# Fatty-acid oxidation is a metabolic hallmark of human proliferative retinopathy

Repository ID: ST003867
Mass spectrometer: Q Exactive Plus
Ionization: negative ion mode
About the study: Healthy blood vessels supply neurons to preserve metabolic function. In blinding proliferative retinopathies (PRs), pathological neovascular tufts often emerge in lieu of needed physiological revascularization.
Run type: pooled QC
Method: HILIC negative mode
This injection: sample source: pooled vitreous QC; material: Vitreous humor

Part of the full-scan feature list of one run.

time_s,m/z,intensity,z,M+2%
266,212.084,2.8e5,-,-
266,250.109,2.6e5,-,-
266,540.355,2.1e5,-,-
266,172.025,2.1e5,-,-
266,73.030,1.9e5,-,-
266,438.276,1.6e5,-,-
266,141.011,1.4e6,1,-
266,171.139,1.8e5,-,-
266,154.015,1.7e5,-,-
266,261.029,1.6e5,-,-
266,243.031,2.9e5,-,-
267,497.313,1.7e6,-,-
267,108.996,1.1e6,-,-
267,163.025,6.4e5,-,-
267,147.030,3.2e5,-,-
267,175.053,2.7e5,-,-
267,141.028,2.1e5,-,-
267,494.302,1.0e6,-,-
267,523.328,4.8e5,-,-
267,551.359,2.5e5,-,-
267,434.300,7.1e5,-,-
267,141.025,5.8e5,-,-
267,85.030,2.6e5,-,-
267,117.056,1.6e5,-,-
267,121.030,5.8e5,-,-
268,464.310,1.8e5,-,-
268,130.023,1.8e5,-,-
268,217.033,4.7e5,-,-
268,538.346,2.5e5,-,-
268,472.300,2.1e5,-,-
268,135.025,1.6e5,-,-
269,135.035,1.9e5,-,-
269,418.250,1.7e5,-,-
269,99.006,1.8e6,-,-
269,143.108,1.7e5,-,-
269,99.006,1.8e6,-,-
269,137.034,1.8e5,-,-
270,420.266,3.0e5,-,-
270,94.981,1.9e6,-,-
270,76.970,6.4e5,-,-
